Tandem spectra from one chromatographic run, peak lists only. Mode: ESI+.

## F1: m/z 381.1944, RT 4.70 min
(363.2939 73); (356.8628 69);
(345.2146 48); (339.1488 50);
(335.2342 46); (325.2477 65);
(321.1671 49); (302.1698 77);
(299.1999 30); (291.2068 57);
(280.2287 71); (279.2325 100);
(249.1640 51); (201.1261 76);
(191.0213 24); (180.0725 60);
(161.1286 76); (127.0759 61);
(123.0791 99); (121.0629 68)

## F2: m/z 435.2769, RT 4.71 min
(435.2735 100); (433.2460 15);
(419.2294 14); (416.2636 19);
(410.1484 17); (403.3179 12);
(336.6820 12); (334.1093 16);
(307.1613 18); (302.1695 12);
(296.1502 15); (269.1914 12);
(266.1868 12); (247.1738 19);
(241.1834 14); (231.1245 13);
(219.0975 16); (211.1129 17);
(191.1113 20); (180.9856 19);
(179.0507 12); (169.1142 23);
(153.0916 24); (109.0632 17);
(104.0706 20); (97.0631 18);
(95.0859 18); (89.0584 20)

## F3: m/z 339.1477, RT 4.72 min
(337.0974 4); (321.1931 7);
(320.9250 7); (319.2265 5);
(309.2334 4); (289.2133 7);
(277.0858 4); (255.1932 3);
(217.1683 12); (216.9979 5);
(200.9958 11); (199.9835 6);
(198.9892 100); (196.2205 3);
(195.0862 8); (181.9784 11);
(180.9805 65); (177.1666 7);
(152.9792 7); (142.9358 8);
(125.1383 7); (121.0641 10);
(117.0171 5); (109.0606 6);
(99.1198 6); (99.0064 14);
(85.1008 24)

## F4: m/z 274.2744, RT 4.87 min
(274.2725 100); (272.2589 23);
(257.2101 8); (256.2687 6);
(217.1460 7); (125.0938 6);
(107.0688 8); (96.0861 6)

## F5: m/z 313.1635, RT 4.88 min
(311.2247 13); (309.7843 10);
(297.2205 8); (297.1648 12);
(294.2137 11); (293.1763 44);
(278.2123 21); (275.1947 12);
(273.2662 9); (258.8175 5);
(241.2002 21); (238.1198 26);
(235.2059 28); (229.1927 16);
(217.1054 9); (211.1574 20);
(209.1171 6); (195.0956 28);
(192.9494 28); (189.1106 20);
(187.0928 26); (181.0968 26);
(159.1230 28); (149.0943 19);
(149.0591 100); (126.0979 23)

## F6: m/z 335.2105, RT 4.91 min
(319.2178 4); (317.3024 4);
(293.1279 3); (280.2237 3);
(249.1484 4); (227.1659 5);
(217.1912 4); (191.0849 4);
(190.1325 5); (187.1454 5);
(179.1430 6); (179.0984 6);
(172.1396 5); (171.1999 3);
(171.1377 100); (169.0994 6);
(163.0688 7); (159.1121 4);
(152.0766 5); (137.0589 3);
(111.1168 4); (110.0681 5);
(103.0408 6); (98.9869 6)

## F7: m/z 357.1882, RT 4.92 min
(357.1874 100); (355.2824 1);
(341.2527 3); (337.2314 4);
(337.1987 2); (317.1476 3);
(303.2298 2); (297.1043 3);
(295.2226 2); (295.1257 2);
(283.2447 2); (279.2021 6);
(261.1906 2); (255.7353 1);
(255.2483 10); (255.1246 2);
(254.2473 18); (231.0806 2);
(221.1135 4); (213.1226 2);
(175.1486 4); (150.1310 1);
(149.1321 2); (111.0410 1);
(109.0995 2); (98.9847 2)

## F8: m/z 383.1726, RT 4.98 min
(383.1694 4); (381.2584 4);
(381.2270 5); (367.2426 6);
(363.2453 4); (363.0769 4);
(339.1960 4); (261.0141 7);
(246.0327 3); (244.0205 4);
(243.0206 35); (227.0074 8);
(226.0077 13); (225.0063 100);
(183.1072 6); (163.0684 6);
(145.0506 16); (143.0605 5);
(143.0330 52); (141.1664 6);
(99.0054 5); (85.1023 3)

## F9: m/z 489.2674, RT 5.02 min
(489.2660 100); (487.3415 6);
(487.2281 7); (473.2491 14);
(473.2024 8); (471.2199 43);
(435.2680 6); (429.2430 9);
(428.0664 8); (411.3610 7);
(371.2332 8); (341.2080 7);
(331.0653 17); (294.2715 8);
(275.2038 8); (251.1371 10);
(247.2259 9); (234.1929 6);
(230.2182 9); (225.0076 34);
(221.1573 6); (213.1672 8);
(207.0020 14); (199.1046 7);
(151.0956 9); (145.0462 7);
(127.1093 6); (86.0678 7)

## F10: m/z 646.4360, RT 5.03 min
(646.4332 82); (630.4065 3);
(629.4063 14); (177.1118 4);
(172.1403 12); (171.1372 100);
(133.0851 7)

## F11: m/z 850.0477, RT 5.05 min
(850.0493 43); (810.0165 5);
(809.0009 21); (808.0002 100);
(675.9795 11); (563.9689 4);
(543.9612 5); (431.9518 3);
(317.9390 3); (299.9296 3);
(245.9350 3); (227.9257 3)

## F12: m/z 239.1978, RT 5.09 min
(239.1971 100); (220.1236 43);
(199.1738 53); (199.0377 38);
(180.1476 47); (85.0998 55)

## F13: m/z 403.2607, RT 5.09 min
(309.1953 4); (265.1619 5);
(221.1398 5); (211.9324 3);
(195.1175 3); (189.1662 3);
(177.1133 12); (175.1117 3);
(173.1467 6); (172.1445 9);
(171.1367 100); (163.0749 7);
(135.1154 4); (133.0862 24);
(123.1254 4); (109.0991 4);
(89.0603 12)

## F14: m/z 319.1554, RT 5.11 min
(317.2166 15); (303.2437 13);
(282.2664 8); (277.2289 9);
(271.1765 10); (265.2709 10);
(263.2404 10); (241.1997 14);
(240.2039 15); (239.1971 100);
(229.1460 14); (198.1431 13);
(193.0974 14); (189.1649 13);
(173.1029 15); (163.0780 9);
(155.1090 12); (139.1514 10);
(97.0949 15)

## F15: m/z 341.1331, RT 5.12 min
(341.1333 74); (322.2112 12);
(321.1828 12); (307.2171 10);
(306.2756 8); (287.2048 8);
(283.1490 8); (277.2136 26);
(257.1865 10); (251.1219 9);
(241.1777 10); (240.2341 100);
(237.1822 9); (227.2006 10);
(225.0357 11); (224.1564 14);
(218.1496 16); (197.0441 12);
(190.9520 8); (189.0912 16);
(163.1119 11); (163.0794 27);
(157.1008 9); (142.9384 9);
(133.0987 11); (117.0641 11);
(116.0463 10); (111.0813 13)

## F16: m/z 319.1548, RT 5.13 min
(303.0758 11); (299.0678 6);
(295.8733 9); (277.1693 7);
(251.2599 7); (240.2000 9);
(239.1968 100); (217.1340 10);
(201.1251 9); (193.0935 8);
(175.1484 11); (166.1136 9);
(163.0777 9); (139.1063 10);
(97.1005 9)

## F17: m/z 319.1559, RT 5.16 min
(309.2013 16); (301.1974 13);
(295.1985 18); (287.0587 24);
(281.2256 17); (281.1982 21);
(277.1877 21); (273.1838 18);
(254.2449 17); (239.1942 100);
(235.1488 13); (235.0957 12);
(211.1984 13); (209.1069 16);
(208.1068 17); (207.0931 10);
(203.1835 18); (193.0863 35);
(191.1153 21); (184.1685 14);
(183.1069 21); (179.0757 35);
(147.1132 27); (135.1186 23);
(111.1133 21); (99.1197 36);
(99.0755 28); (86.1060 19)

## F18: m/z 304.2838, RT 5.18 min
(304.2814 100); (287.2766 8);
(286.2809 17); (271.1818 8);
(268.2598 61); (262.0445 12);
(260.0592 7); (256.2677 14);
(193.0922 36); (179.0755 23);
(175.1179 14); (171.1160 9);
(151.1022 9); (139.1472 11);
(125.1343 32); (111.1151 26);
(107.0691 17); (97.0977 11);
(83.0880 13)

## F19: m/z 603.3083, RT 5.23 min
(603.3060 100); (586.3387 16);
(585.3231 21); (503.3387 14);
(463.1533 55); (423.3345 42);
(415.2305 44); (379.3065 37);
(357.0860 16); (313.0534 15);
(273.2436 30); (245.1429 21);
(229.2124 51); (228.1273 19);
(227.0082 13); (226.0120 14);
(225.0097 95); (221.1369 15);
(207.0038 21); (195.1152 14);
(185.1895 34); (166.1180 18);
(145.0486 37); (143.0356 31);
(141.1572 14); (111.1164 14);
(107.0842 16); (89.0615 48)

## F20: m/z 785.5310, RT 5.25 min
(373.3688 3); (372.3269 11);
(371.3265 92); (269.2689 27);
(268.2641 100)

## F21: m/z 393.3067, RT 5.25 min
(393.3066 100); (373.2389 4);
(357.2321 6); (341.0058 3);
(336.2970 5); (335.3020 20);
(331.2021 6); (290.2478 2);
(283.2131 3); (283.1691 4);
(279.1633 6); (270.2752 6);
(269.2650 4); (268.2606 4);
(244.0686 5); (241.1906 6);
(195.0620 4); (171.1106 2);
(167.1093 5); (164.1501 6);
(149.0316 6); (144.0884 5);
(143.0997 2); (133.0902 3)

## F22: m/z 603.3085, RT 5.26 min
(603.3127 51); (463.1430 24);
(455.2785 18); (424.3320 27);
(423.3224 35); (415.2603 22);
(375.0902 19); (371.3203 23);
(358.0921 21); (357.0847 21);
(301.1796 18); (294.2127 17);
(281.2164 17); (271.2051 18);
(269.0313 27); (229.2162 65);
(225.0065 100); (221.1380 20);
(207.1432 21); (195.1280 19);
(190.1193 18); (145.0506 29);
(143.1083 18); (143.0358 29);
(142.1677 19); (133.0873 32);
(99.0458 22); (99.0097 17)

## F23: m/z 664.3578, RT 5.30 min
(664.3564 100); (648.3346 16);
(647.3260 16); (575.3807 5);
(507.1748 10); (401.1167 9);
(363.2194 5); (357.0824 6);
(337.2363 5); (313.0587 10);
(295.1407 6); (273.2471 5);
(251.0215 8); (243.1563 5);
(243.1314 5); (229.2145 10);
(225.0057 40); (206.9921 8);
(190.1006 6); (186.1228 7);
(177.1140 8); (176.1213 5);
(169.1227 7); (165.0864 7);
(133.0857 14); (125.0982 5);
(117.0866 5); (99.0756 6)

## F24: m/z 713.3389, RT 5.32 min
(713.3370 100); (710.3760 5);
(635.3848 4); (634.3787 5);
(633.3832 29); (632.3724 4);
(617.3705 5); (616.3824 23);
(615.3715 91); (587.3776 3);
(536.4028 4); (535.3692 4);
(534.3738 13); (533.3666 88);
(431.1856 4); (393.2155 3);
(389.1588 3); (232.1758 3);
(226.0067 5); (225.0023 3);
(177.0558 4); (165.0989 3)

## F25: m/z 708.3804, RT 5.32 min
(708.3803 100); (693.3600 5);
(692.3503 8); (691.3680 11);
(615.3765 10); (579.9757 13);
(533.3696 10); (511.3797 9);
(385.1593 13); (363.1828 8);
(357.0893 10); (313.0539 8);
(284.2387 5); (283.2286 10);
(273.2383 13); (269.0334 8);
(251.1547 6); (251.0251 11);
(233.1102 6); (229.2191 12);
(226.0043 11); (225.0060 55);
(221.1466 6); (206.9956 22);
(185.1874 5); (145.0499 11);
(143.0336 11); (133.0873 7)

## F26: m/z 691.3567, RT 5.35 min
(691.3524 67); (673.4512 12);
(511.3808 39); (489.1524 12);
(467.3509 13); (401.1024 19);
(367.1881 47); (357.0860 27);
(335.2306 12); (323.2539 16);
(317.2129 12); (313.0580 16);
(273.2359 18); (259.1805 13);
(259.1167 12); (229.2127 24);
(226.0038 20); (225.0041 100);
(221.1339 16); (211.1446 17);
(195.1136 20); (185.1889 23);
(177.1098 17); (145.0476 30);
(143.0328 28); (115.0801 14);
(101.0598 15); (89.0629 18)

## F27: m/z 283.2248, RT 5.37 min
(283.2244 100); (265.2529 4);
(243.2336 7); (237.1422 3);
(217.1954 7); (198.1924 8);
(186.1605 10); (181.1264 6);
(113.1165 6); (111.1130 6);
(98.1033 12); (93.0687 9)

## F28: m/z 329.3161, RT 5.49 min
(329.3139 100); (327.7074 3);
(327.2524 52); (327.0415 7);
(311.2729 8); (310.1996 7);
(295.2515 9); (293.2068 5);
(293.1462 12); (289.2181 12);
(289.1417 12); (277.1542 11);
(272.2268 5); (269.2736 15);
(268.2612 90); (268.1369 7);
(268.0961 3); (253.2153 12);
(214.0768 15); (173.1323 11);
(171.0980 9); (108.0961 17);
(95.0851 16)

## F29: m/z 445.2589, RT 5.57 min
(367.3281 8); (366.3170 13);
(350.2979 24); (349.2955 100);
(327.2299 3); (306.2779 6);
(305.2691 27); (276.0939 4);
(269.2231 4); (261.1321 4);
(255.2375 4); (243.2247 4);
(197.0893 3); (195.1208 12);
(177.1109 6); (151.1006 6);
(133.0882 9); (124.9966 4);
(89.0599 7)

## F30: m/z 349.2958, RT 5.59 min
(347.2664 9); (305.2651 10);
(294.2125 13); (289.2764 12);
(261.2471 9); (251.1133 16);
(243.2343 9); (241.2071 10);
(225.1555 12); (223.0924 9);
(222.9718 10); (203.1791 10);
(200.1667 12); (199.1635 15);
(195.1227 100); (177.1084 38);
(155.1769 13); (149.1303 15);
(139.1100 12); (135.0293 12);
(134.0850 10); (133.0855 59);
(130.0853 9); (123.1213 8);
(107.0691 12); (94.0741 6);
(89.0619 43); (88.8706 10)

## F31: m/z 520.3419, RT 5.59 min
(520.3350 80); (518.3157 9);
(504.3419 8); (503.2911 11);
(502.3496 7); (383.2339 9);
(374.2029 6); (355.2013 6);
(351.2027 8); (347.2214 7);
(297.1579 8); (288.2471 8);
(281.2606 8); (280.2255 7);
(279.1517 6); (228.2017 7);
(227.1908 11); (219.2055 6);
(207.0969 7); (199.1190 6);
(193.1218 6); (185.0705 20);
(184.0689 100); (177.1158 7);
(133.0864 11); (125.0939 6);
(123.0840 6); (98.1046 10)

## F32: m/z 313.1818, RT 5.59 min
(313.1809 100); (311.2151 20);
(295.2321 19); (295.1957 25);
(294.2975 35); (269.2665 18);
(268.2580 73); (238.1555 21);
(237.1800 6); (235.2419 13);
(229.1722 23); (228.0659 11);
(189.1115 17); (182.1223 19);
(172.0153 13); (171.0035 21);
(163.1499 13); (153.0961 21);
(149.0630 55); (137.0988 29);
(91.0565 49)

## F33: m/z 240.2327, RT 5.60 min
(240.2301 100); (225.1461 8);
(224.2056 8); (223.2049 8);
(223.1687 12); (223.1215 5);
(205.1844 16); (205.1558 10);
(200.1977 12); (195.1198 6);
(185.1502 8); (181.1967 9);
(177.1648 8); (109.0818 12);
(95.0883 16)

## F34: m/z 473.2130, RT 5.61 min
(473.2146 100); (454.3187 2);
(444.3654 3); (428.1727 3);
(394.3487 2); (394.3253 2);
(393.3198 13); (384.1953 2);
(375.3058 2); (369.2603 2);
(306.2060 2); (297.2529 4);
(289.1583 2); (288.2600 2);
(278.0002 2); (267.1539 2);
(265.1990 2); (243.1947 2);
(240.1532 4); (239.1514 8);
(227.2052 2); (212.1674 2);
(200.2082 2); (188.1285 2);
(167.0894 2); (153.1198 3);
(143.0628 2); (90.0612 3)

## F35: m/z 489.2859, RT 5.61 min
(475.3384 6); (473.3640 4);
(471.3419 7); (455.3211 7);
(455.2773 7); (429.2492 6);
(419.2825 7); (411.3409 9);
(410.3531 9); (394.3413 6);
(393.3214 19); (368.1653 5);
(351.2932 10); (350.2989 25);
(349.2946 100); (317.2130 5);
(301.1765 5); (291.9832 4);
(289.1870 7); (267.0642 7);
(265.0912 4); (259.2280 5);
(199.1693 4); (195.1237 25);
(177.1139 6); (161.1406 5);
(133.0862 11); (89.0609 11)

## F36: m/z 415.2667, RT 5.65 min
(415.2658 100); (398.2578 2);
(396.2997 1); (323.2812 2);
(309.1895 2); (283.1852 2);
(281.2334 2); (265.1730 2);
(253.1931 2); (249.1055 2);
(243.1199 2); (236.1367 1);
(215.9789 2); (201.1627 1);
(200.1691 2); (199.1687 32);
(189.0526 2); (177.1212 5);
(157.0831 1); (153.0688 3);
(141.0877 2); (137.1377 2);
(134.0897 2); (133.0844 3);
(121.0999 3); (119.0800 2);
(95.0870 2); (89.0562 3)

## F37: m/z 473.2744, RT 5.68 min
(473.2702 76); (395.3297 3);
(394.3254 26); (393.3191 100);
(319.1333 7); (243.2301 4);
(239.1498 12); (133.0865 9)

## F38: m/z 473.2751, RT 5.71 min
(471.2705 25); (428.1889 22);
(410.1549 23); (395.3206 19);
(393.3209 100); (371.2535 21);
(319.1905 20); (319.1400 19);
(309.1809 21); (297.1818 19);
(291.1937 23); (285.1806 23);
(277.0967 21); (276.1978 20);
(269.1551 19); (261.1362 22);
(239.1521 26); (225.0025 36);
(211.0774 21); (199.1675 41);
(187.1125 25); (180.9698 25);
(178.1115 20); (173.0943 19);
(169.0479 25); (153.1286 21);
(113.0996 20); (93.0740 21)

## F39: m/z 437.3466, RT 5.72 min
(437.3444 100); (435.2759 15);
(423.1530 10); (419.2478 14);
(412.1762 8); (377.2432 10);
(377.1950 18); (329.0655 9);
(305.2805 15); (297.2475 17);
(295.2320 9); (287.2559 10);
(275.1054 14); (266.1625 10);
(233.9877 9); (233.1499 11);
(221.1423 12); (199.2142 11);
(199.1620 14); (177.1179 13);
(174.1425 13); (161.0997 9);
(134.0888 8); (133.0875 26);
(114.1334 15); (99.1198 9);
(97.0965 10); (83.0498 12)

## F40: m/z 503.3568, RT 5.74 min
(503.3535 100); (501.3098 9);
(501.2401 7); (500.2695 8);
(486.3465 13); (349.1861 8);
(344.2769 9); (333.1975 7);
(319.2917 8); (311.2349 10);
(307.2624 7); (306.1159 11);
(297.2437 9); (276.1606 11);
(239.1570 12); (237.1692 9);
(228.1035 8); (227.0022 9);
(226.1535 8); (220.0657 7);
(207.1395 17); (201.1646 10);
(187.1367 14); (181.1045 11);
(137.0952 8); (136.0129 7);
(133.0853 18); (97.1014 11)

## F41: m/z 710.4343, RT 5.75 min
(707.4661 7); (647.4756 4);
(635.4279 6); (632.4720 9);
(631.4825 38); (630.4796 100);
(613.4604 9); (569.4592 4);
(569.4274 5); (399.1836 4);
(394.1640 4); (393.1603 6);
(381.1580 4); (377.2008 7);
(360.1880 9); (359.1892 13);
(349.3166 3); (298.2374 4);
(297.2417 12); (287.2601 9);
(276.1965 4); (275.2557 5);
(199.2027 5); (177.1125 11);
(155.1818 4); (135.1050 7);
(133.0850 11); (109.0693 4)

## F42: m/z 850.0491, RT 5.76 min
(850.0555 28); (809.0135 17);
(808.0067 100); (769.5270 5);
(768.5196 19); (767.5194 37);
(695.9880 4); (675.9869 14);
(583.9802 3); (543.9638 7);
(451.9505 4); (431.9717 3);
(359.9485 6); (274.9809 3);
(227.9231 4)

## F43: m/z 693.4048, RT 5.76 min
(693.4077 6); (691.4404 5);
(614.4493 19); (613.4550 25);
(499.3058 5); (481.2575 5);
(443.2475 5); (421.2208 5);
(383.1605 5); (361.1773 8);
(360.1900 14); (359.1858 100);
(355.2401 5); (345.1293 5);
(341.2606 6); (328.1975 5);
(319.2531 5); (299.1840 4);
(269.2142 6); (249.1980 5);
(227.1982 6); (225.0040 6);
(167.1062 4); (148.9889 18);
(133.0797 10); (114.0648 5);
(113.1359 5); (111.0389 6)

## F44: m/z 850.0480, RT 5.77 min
(850.0425 44); (810.0251 3);
(809.0048 16); (807.9996 100);
(769.5181 6); (768.5092 13);
(767.5145 26); (675.9774 20);
(635.9739 4); (583.9776 4);
(543.9608 3); (523.9369 4);
(451.9502 3); (238.9547 3)

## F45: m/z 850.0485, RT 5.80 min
(850.0489 35); (809.9863 4);
(809.0030 17); (808.0020 100);
(768.5145 4); (767.5095 12);
(675.9753 11); (655.9762 4);
(563.9695 4); (543.9665 5);
(451.9521 3); (431.9470 8);
(319.9333 5)

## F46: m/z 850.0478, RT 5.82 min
(850.0490 39); (810.0070 4);
(809.0046 19); (808.0013 100);
(768.5311 4); (767.5079 11);
(675.9841 10); (655.9706 4);
(563.9748 3); (543.9620 6);
(471.9785 4); (451.9511 6);
(359.9415 7); (319.9250 6);
(299.9254 5); (248.9230 3);
(246.9237 4); (245.9400 4);
(236.9542 4); (227.9234 4);
(175.9847 3)

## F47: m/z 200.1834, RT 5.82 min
(198.1825 81); (196.1681 58);
(181.1694 52); (181.0794 51);
(163.1466 62); (156.1382 38);
(154.1216 64); (143.1021 43);
(142.1224 100); (129.1110 19);
(128.1061 46); (114.0862 37);
(111.0844 55)

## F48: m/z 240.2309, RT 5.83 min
(240.2288 100); (228.1585 8);
(223.2060 9); (205.2014 13);
(195.1980 12); (189.1738 7);
(178.1168 7); (163.0739 7);
(139.1057 5); (107.0851 7);
(105.0320 10)

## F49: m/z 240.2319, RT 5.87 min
(240.2296 100); (205.1841 6);
(185.1508 10); (171.1355 10);
(153.1274 7); (123.0774 15);
(105.0352 12); (97.0625 11)

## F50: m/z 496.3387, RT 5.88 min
(481.3554 14); (481.3234 22);
(478.2947 17); (477.3926 15);
(477.3538 19); (476.3638 28);
(475.3543 17); (403.2851 16);
(383.2711 22); (343.2607 24);
(331.2318 19); (296.3000 18);
(288.1890 23); (271.1311 21);
(258.1213 22); (251.1653 15);
(241.1586 15); (219.1712 18);
(217.1558 16); (213.1870 20);
(206.0765 20); (185.1158 15);
(184.0734 100); (177.1407 25);
(165.1298 21); (133.0785 21);
(121.0688 34); (104.1044 44)

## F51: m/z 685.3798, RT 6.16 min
(639.9770 3); (607.4222 8);
(606.4196 27); (605.4223 100);
(598.9476 4); (383.1836 12);
(365.1352 5); (177.1112 5);
(133.0839 3)

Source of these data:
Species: Homo sapiens
MS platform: maXis
Preparation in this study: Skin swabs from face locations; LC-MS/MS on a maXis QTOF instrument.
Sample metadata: treatment: Colgate facial cleanser; material: facial skin swab; time: day 1, 24 hours after first use
Study: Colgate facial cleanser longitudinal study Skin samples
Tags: Facial cleanser, skin, temporal
